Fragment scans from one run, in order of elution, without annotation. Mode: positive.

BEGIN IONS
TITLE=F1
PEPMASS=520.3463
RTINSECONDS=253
123.1141 307
135.1149 351
149.0565 692
184.0735 999
293.1021 615
336.0750 340
337.1089 505
340.1667 318
353.1700 329
354.1670 329
367.1117 296
386.6504 384
391.0416 384
408.1439 362
438.1805 340
486.6887 384
488.1377 285
517.3306 549
END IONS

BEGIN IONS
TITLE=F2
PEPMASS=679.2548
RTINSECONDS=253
191.0337 66
245.2280 66
317.0165 58
333.2070 76
337.1054 654
338.1111 160
356.2930 66
365.1351 999
365.1824 76
366.1440 215
386.0591 74
400.1500 61
415.3058 66
580.0565 63
615.2488 63
676.2936 79
677.3537 58
677.4412 157
END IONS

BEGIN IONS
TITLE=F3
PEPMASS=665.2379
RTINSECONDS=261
227.0664 67
283.1739 54
320.0037 48
337.1057 629
338.0997 92
350.3201 50
351.1197 999
352.0448 57
352.1254 191
352.2042 48
365.1271 48
395.1539 52
417.3044 54
473.2177 59
524.2338 52
593.0559 61
663.4247 70
663.4728 96
END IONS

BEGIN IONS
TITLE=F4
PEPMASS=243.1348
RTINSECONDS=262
141.9401 70
185.0244 42
222.0551 61
224.1692 40
225.1925 53
243.1364 999
END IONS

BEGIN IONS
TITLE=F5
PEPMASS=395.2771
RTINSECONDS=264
80.9456 35
123.1099 32
185.0819 32
253.1069 41
253.2180 31
296.2953 106
318.8633 37
318.9458 31
337.1101 48
338.1013 35
347.2036 42
353.0643 31
355.1480 32
359.2588 49
377.2617 42
389.0411 31
393.2758 69
395.2742 999
END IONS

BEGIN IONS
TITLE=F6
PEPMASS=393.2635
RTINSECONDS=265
135.9977 69
137.0004 65
159.0194 69
183.0749 60
185.0786 62
195.1200 62
202.0450 72
221.1187 62
223.1935 132
295.1409 69
328.1385 96
336.1929 134
351.1641 134
353.1909 91
356.8189 65
358.1918 65
391.2819 84
393.2600 999
END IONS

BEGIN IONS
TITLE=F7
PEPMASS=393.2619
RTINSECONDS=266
170.1227 66
185.0938 62
213.0849 57
248.0607 57
277.8184 47
283.0796 62
289.1516 45
323.1797 74
333.1545 78
335.1969 55
351.1624 107
351.2036 47
353.1961 97
371.2099 102
374.1657 47
375.1691 55
391.2407 121
393.2637 999
END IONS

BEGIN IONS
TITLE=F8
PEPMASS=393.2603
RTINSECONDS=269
154.9742 45
159.1082 42
189.1676 49
201.0012 75
215.1583 56
225.0608 78
225.0874 54
251.1082 63
303.2325 66
311.9582 45
318.0819 49
330.9754 49
333.1523 45
342.1704 45
345.3146 54
351.1938 75
362.1261 127
393.2607 999
END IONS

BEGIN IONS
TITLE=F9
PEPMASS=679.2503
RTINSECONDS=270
337.1045 999
338.1103 293
365.1364 681
366.1370 74
676.4029 30
END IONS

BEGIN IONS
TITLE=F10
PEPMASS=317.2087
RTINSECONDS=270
96.0846 55
105.0312 191
106.0289 48
149.0590 200
150.0600 44
151.0628 64
165.1618 37
194.0699 55
220.1469 58
227.0361 39
258.8730 48
269.2666 53
292.0170 64
317.2054 999
END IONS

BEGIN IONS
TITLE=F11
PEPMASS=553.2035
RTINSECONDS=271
83.0820 25
133.0714 30
149.0585 50
177.1093 26
193.0829 49
317.1994 25
333.0898 50
355.2158 22
384.8813 26
431.1738 34
495.3493 106
496.3493 35
540.8190 29
550.3725 34
551.3187 82
551.5692 58
551.6511 102
553.2037 999
END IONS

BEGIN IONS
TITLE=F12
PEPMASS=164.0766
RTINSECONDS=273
91.0493 71
105.0294 999
106.0326 145
164.0766 559
END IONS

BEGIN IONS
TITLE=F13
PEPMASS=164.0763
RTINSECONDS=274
105.0295 999
106.0328 105
164.0763 458
END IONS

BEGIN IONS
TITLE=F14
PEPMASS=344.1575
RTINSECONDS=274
105.0292 122
163.0729 999
164.0765 103
END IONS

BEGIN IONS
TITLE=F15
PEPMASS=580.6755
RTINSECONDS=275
85.0976 34
89.0554 108
124.0790 37
131.0680 55
133.0842 47
144.0749 36
166.0883 51
177.1099 31
199.1336 43
279.8156 35
365.1346 51
407.1762 49
528.7603 33
578.3696 174
578.6648 194
578.8626 89
579.0024 88
580.6711 999
END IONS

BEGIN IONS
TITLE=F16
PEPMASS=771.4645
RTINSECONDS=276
89.0566 25
124.0775 13
133.0831 53
155.1000 12
165.0898 12
166.0842 12
177.1111 52
188.1030 24
221.1376 37
291.2324 24
365.1344 22
366.1422 20
397.2450 12
427.1083 26
768.4554 44
768.9841 138
769.4832 115
771.4614 999
END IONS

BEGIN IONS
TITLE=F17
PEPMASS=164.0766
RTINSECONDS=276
105.0296 999
106.0323 112
164.0769 339
END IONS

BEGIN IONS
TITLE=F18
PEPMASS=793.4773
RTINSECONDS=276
89.0535 17
133.0844 39
166.0880 21
177.1115 37
188.0999 33
254.1420 25
362.1275 13
365.1389 57
407.2049 23
455.2282 62
495.2514 15
750.9114 13
760.9710 15
782.9739 13
790.4561 27
790.9938 115
791.5013 92
793.4716 999
END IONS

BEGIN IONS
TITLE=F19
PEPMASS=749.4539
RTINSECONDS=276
89.0552 17
124.0764 16
133.0838 31
146.0913 14
155.0988 12
166.0885 14
175.0948 14
177.1097 47
209.1186 15
221.1377 15
247.2031 13
265.1643 26
291.2297 19
707.2913 14
746.4368 36
746.9679 145
747.4713 103
749.4484 999
END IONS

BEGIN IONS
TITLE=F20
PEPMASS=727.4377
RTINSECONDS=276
89.0550 14
127.1476 12
133.0818 50
155.0975 11
166.0876 13
177.1096 35
199.1234 18
221.1388 27
247.2023 16
265.1658 18
291.2354 29
353.2136 10
716.4508 20
716.9518 10
724.4250 17
724.9557 136
725.4556 100
727.4338 999
END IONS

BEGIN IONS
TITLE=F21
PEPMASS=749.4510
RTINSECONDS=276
89.0547 24
133.0825 50
144.0731 13
155.0961 13
166.0861 15
177.1099 39
210.1160 16
221.1344 22
247.2019 24
254.1402 22
291.2320 19
495.2591 13
716.9374 14
738.9769 11
746.4399 21
746.9657 108
747.4686 79
749.4473 999
END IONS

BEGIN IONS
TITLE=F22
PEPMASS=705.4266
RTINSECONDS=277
365.1361 999
366.1394 187
705.4215 200
END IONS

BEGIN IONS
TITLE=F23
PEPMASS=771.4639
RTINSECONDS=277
87.0399 13
131.0676 16
133.0826 39
144.0737 17
146.0816 13
166.0886 18
177.1097 42
199.1202 12
221.1379 17
291.2346 24
311.2040 14
365.1329 12
495.2523 12
738.4477 14
768.4456 31
768.9810 90
769.4874 67
771.4587 999
END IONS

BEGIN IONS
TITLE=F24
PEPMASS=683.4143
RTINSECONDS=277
85.0982 15
89.0554 26
124.0764 19
133.0816 36
155.0977 14
177.1103 32
199.1258 13
221.1376 16
243.1503 16
291.2313 27
337.1028 19
338.1080 22
365.1357 64
366.1385 52
672.4279 12
680.9309 88
681.4301 62
683.4084 999
END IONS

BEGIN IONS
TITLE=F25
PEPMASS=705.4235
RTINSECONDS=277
133.0821 36
365.1364 999
366.1391 197
702.9433 118
703.4460 80
705.4221 894
END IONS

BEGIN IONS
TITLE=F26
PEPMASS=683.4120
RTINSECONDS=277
89.0555 25
133.0815 30
144.0772 9
149.0943 9
177.1109 32
199.1246 11
221.1352 13
247.2059 18
265.1664 12
291.2324 11
335.2620 11
365.1331 33
366.1420 32
673.4196 9
680.4023 22
680.9279 67
681.4335 53
683.4099 999
END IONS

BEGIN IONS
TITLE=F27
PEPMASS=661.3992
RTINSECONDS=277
89.0539 16
133.0830 43
165.0910 8
166.0881 19
177.1096 44
188.1032 11
199.1248 18
221.1391 9
265.1617 14
291.2320 16
365.1348 74
366.1403 21
650.4032 16
650.8960 13
658.3879 14
658.9150 53
659.4199 47
661.3961 999
END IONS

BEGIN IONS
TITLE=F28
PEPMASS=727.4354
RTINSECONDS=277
89.0550 48
124.0762 12
133.0837 49
144.0744 13
155.0978 19
166.0873 35
177.1108 31
221.1363 26
247.2048 20
254.1371 14
291.2321 18
695.4471 12
716.9431 18
724.4351 13
724.9569 147
725.3289 13
725.4590 106
727.4357 999
END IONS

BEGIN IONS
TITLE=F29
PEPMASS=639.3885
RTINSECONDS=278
85.0936 9
89.0552 22
127.1477 12
133.0825 59
155.0965 18
165.0874 13
166.0887 15
177.1108 41
199.1241 14
210.1196 11
291.2325 21
339.1593 18
343.2234 14
628.3922 16
636.3743 32
636.9027 61
637.4044 49
639.3827 999
END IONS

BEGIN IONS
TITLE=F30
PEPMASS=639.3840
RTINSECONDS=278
89.0552 36
133.0827 42
144.0751 9
155.0966 9
166.0882 18
177.1103 29
188.1041 16
199.1250 11
210.1193 9
221.1345 18
243.1497 9
291.2320 21
339.1559 15
628.3878 11
636.3771 21
636.9053 83
637.4044 66
639.3821 999
END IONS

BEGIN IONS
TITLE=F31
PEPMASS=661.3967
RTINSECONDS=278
89.0538 16
127.1466 10
133.0824 28
155.0968 9
166.0898 10
177.1101 20
199.1272 8
221.1363 24
243.1527 9
291.2292 9
292.2371 11
365.1401 23
628.3890 8
650.4169 8
658.3806 18
658.9126 75
659.4204 60
661.3956 999
END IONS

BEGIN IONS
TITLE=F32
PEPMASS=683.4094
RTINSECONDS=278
85.0954 13
89.0548 28
133.0809 50
177.1066 21
188.1018 19
221.1391 19
291.2380 17
337.1082 19
365.1397 26
366.1363 21
407.2098 14
672.4293 16
672.9196 13
680.3903 15
680.4694 13
680.9312 67
681.4305 71
683.4094 999
END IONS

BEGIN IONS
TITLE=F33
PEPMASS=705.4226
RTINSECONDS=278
124.0813 17
133.0839 22
134.0873 17
165.0915 16
166.0849 21
177.1104 35
210.1152 15
221.1370 27
291.2312 15
365.1356 114
409.2231 22
451.2279 17
672.9250 21
694.4234 20
702.4115 24
702.9510 70
703.4371 51
705.4219 999
END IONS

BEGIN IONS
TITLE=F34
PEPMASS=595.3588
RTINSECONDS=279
85.0968 11
89.0557 37
133.0828 43
155.0972 10
166.0879 12
177.1087 38
180.1008 18
221.1365 26
247.2032 13
291.2323 19
301.1597 13
302.1591 21
303.1668 14
335.2579 10
592.3486 26
592.8799 48
593.3798 47
595.3562 999
END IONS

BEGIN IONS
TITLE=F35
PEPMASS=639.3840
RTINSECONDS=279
80.0500 12
89.0548 19
133.0812 60
144.0742 9
155.0945 14
166.0913 24
177.1115 14
199.1237 11
209.1165 11
221.1387 48
291.2340 12
339.1640 18
343.2233 13
628.3871 12
636.3713 39
636.8975 50
637.4091 38
639.3822 999
END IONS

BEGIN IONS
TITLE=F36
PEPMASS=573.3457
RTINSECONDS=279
89.0565 20
133.0795 23
165.0894 16
177.1085 34
199.1245 8
221.1416 13
243.1505 10
247.2005 19
254.1412 9
265.1656 8
291.2286 18
562.3510 8
562.8573 8
570.3347 35
570.8605 20
570.9990 19
571.3494 36
573.3426 999
END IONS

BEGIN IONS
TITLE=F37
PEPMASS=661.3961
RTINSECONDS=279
89.0531 42
133.0831 22
144.0782 23
146.0898 15
177.1095 45
221.1386 17
247.2065 22
291.2284 27
365.1345 37
366.1349 14
650.3848 17
650.4183 17
650.9050 21
658.3822 35
658.7184 18
658.9152 96
659.4248 56
661.3948 999
END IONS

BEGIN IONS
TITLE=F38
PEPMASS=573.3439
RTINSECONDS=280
89.0566 25
133.0832 20
165.0868 13
177.1107 28
178.1135 11
188.1010 11
210.1174 10
247.2030 13
291.2313 10
311.1985 12
451.2258 16
562.3529 17
570.3335 41
570.6646 22
570.8618 34
570.9937 25
571.3530 31
573.3432 999
END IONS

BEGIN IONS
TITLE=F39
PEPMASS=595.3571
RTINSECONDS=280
89.0549 31
102.0644 12
124.0773 16
133.0827 40
144.0732 14
177.1106 24
221.1376 15
232.1258 18
301.1537 38
302.1572 47
303.1641 24
407.2168 15
415.2529 17
584.3691 17
592.3470 37
592.8610 33
593.3710 17
595.3560 999
END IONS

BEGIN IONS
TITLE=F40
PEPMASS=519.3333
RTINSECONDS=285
517.3712 999
519.3329 515
END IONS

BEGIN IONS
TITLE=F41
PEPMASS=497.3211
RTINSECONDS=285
85.0973 21
87.0390 17
89.0541 27
133.0818 31
166.0859 12
177.1087 44
221.1644 11
243.1537 13
257.2454 15
265.1617 13
327.1978 15
451.2290 11
486.3175 13
494.3099 42
494.8158 31
495.3314 20
495.3892 25
497.3193 999
END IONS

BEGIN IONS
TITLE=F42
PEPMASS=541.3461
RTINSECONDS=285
85.0969 14
89.0543 52
133.0826 77
169.1923 21
175.0908 17
177.1119 43
210.1156 14
234.1430 16
301.2724 14
371.2319 22
417.2439 16
530.3569 24
530.8527 19
538.3298 21
538.8401 38
539.3660 36
539.4116 42
541.3452 999
END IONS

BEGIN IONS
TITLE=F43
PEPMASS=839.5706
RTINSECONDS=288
835.6150 16
836.6144 9
837.5127 5
837.5472 5
839.5699 999
END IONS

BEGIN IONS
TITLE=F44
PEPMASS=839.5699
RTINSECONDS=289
835.6162 15
836.6266 9
839.5701 999
END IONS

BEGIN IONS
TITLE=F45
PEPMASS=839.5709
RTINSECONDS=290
485.1475 10
835.6274 20
836.6143 12
837.5530 6
839.5696 999
END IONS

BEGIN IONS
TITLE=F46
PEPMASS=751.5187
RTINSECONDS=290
748.5632 6
751.5183 999
END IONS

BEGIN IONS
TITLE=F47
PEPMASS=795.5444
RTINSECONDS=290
791.5992 8
795.5433 999
END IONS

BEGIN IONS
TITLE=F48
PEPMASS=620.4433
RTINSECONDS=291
540.0087 46
620.4437 999
END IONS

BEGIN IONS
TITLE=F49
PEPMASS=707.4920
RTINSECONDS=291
704.5389 5
707.4917 999
END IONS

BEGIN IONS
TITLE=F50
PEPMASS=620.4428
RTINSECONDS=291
540.0050 27
620.4431 999
END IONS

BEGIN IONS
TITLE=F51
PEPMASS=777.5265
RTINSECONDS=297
355.2811 781
356.2857 172
357.2912 34
445.2331 999
446.2349 227
447.2425 61
END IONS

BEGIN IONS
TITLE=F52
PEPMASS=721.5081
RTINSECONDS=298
93.0652 10
331.1724 10
354.1784 10
361.2434 12
364.3037 11
365.1365 37
365.2628 13
366.2643 21
366.7686 10
367.0594 10
367.2754 33
369.7697 16
374.7850 10
377.2632 15
379.1567 10
631.8759 11
718.4359 10
721.5083 999
END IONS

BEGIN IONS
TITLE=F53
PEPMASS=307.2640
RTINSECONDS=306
81.0631 253
95.0804 452
97.0965 102
106.0676 105
109.0972 154
117.0668 94
123.1157 211
135.1189 97
149.0237 80
165.1285 94
171.1406 91
173.1299 168
203.1391 85
232.0510 108
243.2161 128
261.2187 248
262.2317 196
307.2660 999
END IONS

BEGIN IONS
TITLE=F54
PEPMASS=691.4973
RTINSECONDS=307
151.0670 39
167.0521 39
318.1480 37
326.9735 62
347.2519 89
363.2346 42
365.1317 194
365.2814 42
366.1239 52
367.1926 34
381.0802 57
391.2165 37
631.4252 68
632.3931 77
646.4814 39
688.4571 69
689.3449 45
691.4982 999
END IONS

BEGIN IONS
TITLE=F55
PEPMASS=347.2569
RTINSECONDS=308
112.1147 76
151.0950 141
171.1394 54
178.9692 65
345.2156 68
345.2468 48
347.2563 999
END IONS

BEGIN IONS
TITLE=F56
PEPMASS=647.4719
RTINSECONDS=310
80.9421 30
146.0755 35
149.1273 30
190.0243 30
249.1721 33
295.2294 34
325.2957 28
337.1011 89
413.3508 29
561.6114 29
608.2239 33
632.4151 29
643.4346 33
643.9495 33
644.0170 36
644.5900 66
645.9102 35
647.4703 999
END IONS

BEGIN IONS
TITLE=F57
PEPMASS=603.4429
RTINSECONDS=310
85.0966 27
117.0883 22
125.0855 24
187.1487 24
191.1124 28
384.2045 22
387.3121 22
421.2881 29
426.8287 24
554.3766 34
581.8564 27
585.4876 26
592.3757 23
600.0228 30
601.3662 29
601.4905 29
601.6341 23
603.4440 999
END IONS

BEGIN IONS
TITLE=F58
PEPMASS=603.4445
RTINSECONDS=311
129.0677 20
136.1036 25
199.1299 21
269.1811 19
275.2269 21
307.1883 19
411.1986 19
448.2659 28
485.1502 25
507.2732 23
535.1538 19
578.2972 20
600.3957 31
600.4402 37
601.3844 55
601.4354 36
601.8646 29
603.4449 999
END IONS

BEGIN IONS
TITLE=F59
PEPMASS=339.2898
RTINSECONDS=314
93.0664 33
97.0977 20
109.0958 49
121.1026 36
123.1096 33
125.0173 22
135.0546 27
137.1272 29
192.1794 20
337.1048 623
339.2889 999
END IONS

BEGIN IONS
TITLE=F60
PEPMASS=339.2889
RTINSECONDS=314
81.0662 31
85.0879 30
97.0611 33
97.0979 53
109.0978 53
111.1099 31
135.1109 29
183.0381 33
185.0051 44
189.0055 44
199.0023 62
205.1945 30
247.2458 29
265.2585 36
337.1045 872
337.1631 63
337.2377 31
339.2895 999
END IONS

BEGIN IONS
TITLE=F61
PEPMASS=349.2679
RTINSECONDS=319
113.0556 52
130.1322 98
138.1263 38
149.0192 56
166.1103 77
243.0100 59
285.8899 38
313.2923 42
333.2998 54
342.2436 52
347.1634 38
347.2583 73
349.2712 999
END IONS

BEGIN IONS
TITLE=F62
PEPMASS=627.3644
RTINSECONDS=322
99.0708 78
133.0845 67
167.1021 65
217.0923 81
241.9482 70
253.0836 84
254.0880 76
385.1877 73
397.2745 300
397.3065 132
398.2701 84
468.0873 81
471.3577 70
551.3847 67
623.0237 76
624.0341 999
625.0401 200
627.3693 842
END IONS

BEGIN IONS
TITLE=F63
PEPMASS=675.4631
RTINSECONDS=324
233.1393 59
322.6544 55
324.2085 63
337.1101 65
338.1036 50
347.2537 63
365.1284 86
467.3574 55
505.3587 50
567.1814 53
616.4360 57
622.8693 57
636.2501 57
672.4727 71
672.5295 67
673.4236 92
673.4691 215
675.4626 999
END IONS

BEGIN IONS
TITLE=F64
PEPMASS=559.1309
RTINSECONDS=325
164.9318 32
223.0646 81
224.0592 43
225.0542 53
226.0423 28
228.9361 26
245.0514 30
255.1650 30
304.1743 28
317.2155 27
355.0686 31
372.1103 30
373.1052 74
521.3306 27
556.4335 53
557.3682 86
557.4589 27
559.1307 999
END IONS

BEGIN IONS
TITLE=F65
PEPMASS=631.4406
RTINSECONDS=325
103.0351 24
125.1274 28
149.0564 28
213.2250 32
273.1215 29
338.2794 38
344.9674 25
399.3368 30
435.2778 27
466.3282 28
479.3088 24
544.2447 35
546.9942 24
568.4434 28
587.0622 25
628.4695 25
629.4504 84
631.4400 999
END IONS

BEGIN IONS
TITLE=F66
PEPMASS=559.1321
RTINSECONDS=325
137.0541 16
165.0833 16
209.0102 17
223.0627 45
224.0670 30
239.0019 17
299.0605 18
301.2125 27
357.0633 17
371.0978 20
373.1001 76
399.3366 18
448.1546 21
521.3839 18
542.4642 31
556.4107 23
557.3967 26
559.1309 999
END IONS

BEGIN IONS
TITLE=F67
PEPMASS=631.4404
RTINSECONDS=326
89.0544 64
198.1804 49
295.1583 77
297.0696 43
301.2224 60
309.2364 45
321.2411 86
327.2167 67
331.2287 67
397.2674 51
474.8265 64
505.2788 51
571.2815 45
588.3871 51
628.4124 99
628.4961 138
629.4375 122
631.4392 999
END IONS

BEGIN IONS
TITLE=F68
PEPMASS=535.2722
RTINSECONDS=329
363.1702 87
364.1760 81
377.3554 41
419.2332 79
420.2411 65
446.3677 33
461.2307 48
475.2945 168
476.3036 45
493.3277 112
494.3436 74
497.2760 118
506.2328 41
507.2759 38
521.3574 33
532.3748 94
533.3834 65
535.2708 999
END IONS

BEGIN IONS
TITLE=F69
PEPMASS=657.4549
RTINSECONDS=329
136.0585 44
137.1335 46
251.1256 49
261.1135 54
293.2838 58
311.2947 416
312.3001 120
329.3017 66
463.3679 47
471.2554 61
473.1825 47
493.9010 53
608.9177 46
639.4534 51
654.3558 59
655.3464 75
655.4571 54
657.4533 999
END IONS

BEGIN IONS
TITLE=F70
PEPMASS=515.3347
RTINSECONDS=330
90.9724 18
155.0989 19
191.0667 20
196.0901 17
230.0372 22
266.2948 21
334.2773 16
351.2907 20
363.1745 16
451.0013 18
475.3164 22
477.3341 61
478.3332 19
495.4188 25
512.3148 18
513.3028 25
513.3585 85
515.3355 999
END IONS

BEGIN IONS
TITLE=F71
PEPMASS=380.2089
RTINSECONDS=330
140.9840 149
174.9897 162
183.0434 138
185.0076 149
189.0049 228
195.0669 173
199.0236 391
203.0204 335
209.0633 142
241.0703 245
339.1839 595
340.1863 214
341.1790 283
355.1938 176
357.1928 999
358.1996 169
359.1866 245
378.2697 183
END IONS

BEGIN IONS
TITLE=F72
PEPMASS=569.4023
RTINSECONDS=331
129.0865 37
157.1080 41
169.1550 44
200.2006 41
248.2568 44
266.1438 39
281.2222 52
281.3001 39
283.2852 40
295.0711 37
343.1474 40
405.2053 40
527.0850 40
566.3707 47
566.5612 55
567.3782 40
567.4136 79
569.4095 999
END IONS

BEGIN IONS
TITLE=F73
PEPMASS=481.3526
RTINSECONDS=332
142.9743 37
143.0000 40
154.1165 37
167.0332 42
203.0163 37
203.1725 42
214.0798 52
321.0241 40
326.1394 46
381.0069 63
423.3243 40
443.3210 43
451.0811 46
478.3266 83
478.3718 125
479.3408 92
479.3698 111
481.3467 999
END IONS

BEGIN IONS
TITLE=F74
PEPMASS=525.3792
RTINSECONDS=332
81.0644 51
84.0825 62
114.0716 54
245.1355 49
249.1500 64
267.2258 58
286.9293 54
369.0184 54
465.3421 62
481.5128 54
482.3267 51
504.4268 93
508.3954 74
522.3875 76
522.5986 264
523.3648 529
523.6200 62
525.3745 999
END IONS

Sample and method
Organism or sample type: Homo sapiens
Instrument: maXis
Clinical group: healthy
Material: feces
Data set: DrugMetabolism
